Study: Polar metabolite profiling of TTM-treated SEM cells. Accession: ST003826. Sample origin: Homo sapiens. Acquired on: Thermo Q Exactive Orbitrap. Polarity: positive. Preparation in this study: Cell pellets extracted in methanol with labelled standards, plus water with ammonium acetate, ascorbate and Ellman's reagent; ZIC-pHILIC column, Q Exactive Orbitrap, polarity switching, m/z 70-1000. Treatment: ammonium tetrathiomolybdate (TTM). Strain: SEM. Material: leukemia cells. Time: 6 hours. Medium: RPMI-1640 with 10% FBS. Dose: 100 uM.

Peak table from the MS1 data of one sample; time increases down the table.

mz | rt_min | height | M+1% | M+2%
211.097 | 1.75 | 2.2e5 | - | -
250.063 | 1.75 | 2.0e5 | - | -
192.139 | 1.75 | 1.8e5 | - | -
285.170 | 1.76 | 4.9e5 | - | -
295.212 | 1.76 | 4.2e5 | - | -
290.270 | 1.76 | 3.2e5 | - | -
756.588 | 1.76 | 2.7e5 | - | -
520.335 | 1.76 | 2.7e5 | - | -
211.170 | 1.76 | 2.0e5 | - | -
223.170 | 1.76 | 1.5e5 | - | -
473.085 | 1.76 | 1.4e5 | - | -
596.574 | 1.76 | 1.3e5 | - | -
730.576 | 1.78 | 9.1e5 | - | -
787.668 | 1.78 | 4.1e5 | - | -
381.168 | 1.78 | 3.8e5 | - | -
494.326 | 1.78 | 3.2e5 | - | -
371.327 | 1.78 | 2.6e5 | - | -
237.170 | 1.80 | 4.5e5 | - | -
476.308 | 1.80 | 3.2e5 | - | -
163.133 | 1.80 | 2.3e5 | - | -
313.177 | 1.80 | 1.6e5 | - | -
774.543 | 1.80 | 1.5e5 | - | -
432.281 | 1.82 | 4.3e5 | - | -
972.737 | 1.82 | 2.9e5 | - | -
343.296 | 1.84 | 8.5e5 | - | -
388.255 | 1.84 | 5.1e5 | - | -
269.186 | 1.84 | 2.7e5 | - | -
784.665 | 1.84 | 2.6e5 | - | -
781.595 | 1.84 | 2.2e5 | - | -
240.233 | 1.84 | 1.9e5 | - | -
193.159 | 1.84 | 1.8e5 | - | -
812.699 | 1.84 | 1.7e5 | - | -
229.200 | 1.86 | 2.4e5 | - | -
185.165 | 1.88 | 1.8e5 | - | -
470.070 | 1.90 | 7.0e5 | - | -
344.228 | 1.90 | 5.4e5 | - | -
788.677 | 1.90 | 2.7e5 | - | -
243.685 | 1.90 | 2.0e5 | - | -
365.208 | 1.90 | 1.7e5 | - | -
207.125 | 1.92 | 2.7e5 | - | -
273.254 | 1.92 | 1.4e5 | - | -
117.091 | 1.92 | 1.3e5 | - | -
815.696 | 1.94 | 4.9e5 | - | -
277.201 | 1.96 | 1.7e5 | - | -
271.097 | 1.96 | 1.3e5 | - | -
116.107 | 1.96 | 1.3e5 | - | -
327.202 | 1.96 | 1.2e5 | - | -
356.015 | 1.98 | 1.9e5 | - | -
473.085 | 1.98 | 1.7e5 | - | -
388.213 | 1.98 | 1.5e5 | - | -
973.738 | 1.98 | 1.2e5 | - | -
254.176 | 2.00 | 1.3e5 | - | -
244.191 | 2.01 | 7.7e5 | - | -
181.170 | 2.01 | 1.8e5 | - | -
706.683 | 2.01 | 1.6e5 | - | -
468.391 | 2.01 | 1.5e5 | - | -
512.417 | 2.01 | 1.1e5 | - | -
460.072 | 2.03 | 4.6e5 | - | -
309.127 | 2.03 | 3.0e5 | - | -
436.343 | 2.03 | 1.5e5 | - | -
401.350 | 2.05 | 1.7e5 | - | -
431.385 | 2.05 | 1.7e5 | - | -
289.249 | 2.05 | 1.4e5 | - | -
167.107 | 2.05 | 1.3e5 | - | -
117.091 | 2.07 | 1.4e5 | - | -
284.197 | 2.09 | 2.8e5 | - | -
274.275 | 2.09 | 1.7e5 | - | -
461.064 | 2.09 | 1.6e5 | - | -
135.102 | 2.11 | 3.2e5 | - | -
302.244 | 2.11 | 2.9e5 | - | -
193.144 | 2.11 | 2.6e5 | - | -
91.054 | 2.11 | 2.1e5 | - | -
344.299 | 2.11 | 1.7e5 | - | -
175.123 | 2.11 | 1.6e5 | - | -
225.197 | 2.11 | 1.4e5 | - | -
570.459 | 2.11 | 1.1e5 | - | -
251.176 | 2.13 | 4.3e5 | - | -
236.048 | 2.13 | 1.9e5 | - | -
207.150 | 2.13 | 1.8e5 | - | -
266.223 | 2.13 | 1.6e5 | - | -
166.123 | 2.13 | 1.1e5 | - | -
496.422 | 2.13 | 9.8e4 | - | -
427.097 | 2.15 | 2.4e5 | - | -
368.426 | 2.15 | 1.9e5 | - | -
789.546 | 2.15 | 1.3e5 | - | -
729.563 | 2.15 | 1.3e5 | - | -
283.176 | 2.17 | 4.1e5 | - | -
237.160 | 2.17 | 1.5e5 | - | -
165.114 | 2.17 | 1.2e5 | - | -
265.165 | 2.17 | 1.1e5 | - | -
816.704 | 2.19 | 2.3e5 | - | -
212.165 | 2.19 | 2.1e5 | - | -
814.561 | 2.19 | 1.5e5 | - | -
596.574 | 2.19 | 1.4e5 | - | -
205.086 | 2.19 | 1.4e5 | - | -
310.223 | 2.19 | 1.2e5 | - | -
812.698 | 2.19 | 1.2e5 | - | -
300.202 | 2.21 | 6.0e5 | - | -
503.107 | 2.21 | 2.9e5 | - | -
310.249 | 2.21 | 2.8e5 | - | -
168.139 | 2.21 | 2.8e5 | - | -
388.395 | 2.21 | 2.6e5 | - | -
330.124 | 2.21 | 2.4e5 | - | -
225.160 | 2.21 | 1.9e5 | - | -
196.134 | 2.21 | 1.2e5 | - | -
142.123 | 2.21 | 1.2e5 | - | -
516.010 | 2.21 | 1.2e5 | - | -
449.338 | 2.21 | 1.1e5 | - | -
214.144 | 2.21 | 1.1e5 | - | -
212.129 | 2.21 | 1.0e5 | - | -
75.056 | 2.21 | 9.1e4 | - | -
302.197 | 2.23 | 5.3e5 | - | -
445.053 | 2.23 | 4.8e5 | 23 | -
224.029 | 2.23 | 2.1e5 | - | -
267.171 | 2.23 | 1.7e5 | - | -
284.207 | 2.23 | 1.6e5 | - | -
96.081 | 2.23 | 1.5e5 | - | -
858.600 | 2.23 | 1.5e5 | - | -
285.181 | 2.23 | 1.4e5 | - | -
717.592 | 2.23 | 1.3e5 | - | -
161.108 | 2.23 | 1.2e5 | - | -
78.286 | 2.23 | 1.0e5 | - | -
222.032 | 2.25 | 6.2e5 | - | -
174.149 | 2.25 | 2.7e5 | - | -
839.563 | 2.25 | 1.5e5 | - | -
247.167 | 2.25 | 1.5e5 | - | -
664.458 | 2.25 | 1.1e5 | - | -
774.542 | 2.25 | 9.4e4 | - | -
256.176 | 2.28 | 5.4e5 | - | -
336.065 | 2.28 | 1.8e5 | - | -
180.102 | 2.28 | 1.6e5 | - | -
331.003 | 2.28 | 1.1e5 | - | -
194.085 | 2.30 | 1.4e5 | - | -
123.041 | 2.30 | 1.1e5 | - | -
133.086 | 2.34 | 1.7e5 | - | -
154.123 | 2.34 | 1.2e5 | - | -
212.150 | 2.36 | 3.0e5 | - | -
332.352 | 2.36 | 2.7e5 | - | -
183.150 | 2.36 | 1.8e5 | - | -
240.143 | 2.36 | 1.4e5 | - | -
365.208 | 2.36 | 1.3e5 | - | -
140.127 | 2.36 | 1.2e5 | - | -
154.050 | 2.38 | 7.6e5 | - | -
240.181 | 2.38 | 3.1e5 | - | -
198.149 | 2.38 | 2.1e5 | - | -
177.113 | 2.38 | 2.0e5 | - | -
384.296 | 2.38 | 1.6e5 | - | -
143.155 | 2.38 | 1.3e5 | - | -
140.090 | 2.38 | 9.2e4 | - | -
202.054 | 2.40 | 3.5e5 | - | -
468.976 | 2.40 | 1.5e5 | - | -
537.168 | 2.40 | 9.6e4 | - | -
125.108 | 2.42 | 1.7e5 | - | -
122.072 | 2.42 | 1.1e5 | - | -
112.095 | 2.42 | 1.1e5 | - | -
208.170 | 2.42 | 9.5e4 | - | -
222.149 | 2.42 | 9.2e4 | - | -
119.086 | 2.42 | 9.2e4 | - | -
182.082 | 2.44 | 6.4e5 | - | -
124.076 | 2.44 | 3.6e5 | - | -
568.993 | 2.44 | 2.8e5 | - | -
301.119 | 2.44 | 2.5e5 | - | -
154.991 | 2.44 | 2.5e5 | - | -
128.144 | 2.44 | 1.2e5 | - | -
164.067 | 2.44 | 1.1e5 | - | -
207.160 | 2.44 | 1.1e5 | - | -
257.150 | 2.44 | 1.0e5 | - | -
210.113 | 2.44 | 9.0e4 | - | -
432.281 | 2.46 | 1.2e5 | - | -
161.108 | 2.46 | 1.1e5 | - | -
310.223 | 2.46 | 1.1e5 | - | -
205.159 | 2.46 | 1.1e5 | - | -
378.988 | 2.46 | 1.0e5 | - | -
182.045 | 2.48 | 3.4e5 | - | -
208.017 | 2.48 | 2.4e5 | - | -
85.076 | 2.48 | 2.2e5 | - | -
181.027 | 2.48 | 2.0e5 | - | -
211.145 | 2.48 | 1.4e5 | - | -
294.228 | 2.48 | 1.1e5 | - | -
437.048 | 2.48 | 1.0e5 | - | -
449.338 | 2.48 | 9.8e4 | - | -
309.127 | 2.50 | 1.3e5 | - | -
129.103 | 2.50 | 1.3e5 | - | -
86.060 | 2.50 | 1.0e5 | - | -
140.035 | 2.52 | 9.0e5 | - | -
163.133 | 2.52 | 1.1e5 | - | -
240.143 | 2.52 | 9.3e4 | - | -
138.092 | 2.54 | 4.5e5 | - | -
362.370 | 2.54 | 4.1e5 | - | -
169.086 | 2.54 | 1.4e5 | - | -
570.459 | 2.54 | 1.1e5 | - | -
394.163 | 2.54 | 1.0e5 | - | -
350.327 | 2.54 | 9.5e4 | - | -
431.038 | 2.55 | 4.7e5 | 24 | -
366.076 | 2.55 | 4.1e5 | - | -
489.091 | 2.55 | 3.5e5 | - | -
89.060 | 2.55 | 2.8e5 | - | -
357.089 | 2.55 | 2.0e5 | - | -
780.590 | 2.55 | 1.4e5 | - | -
326.254 | 2.55 | 1.1e5 | - | -
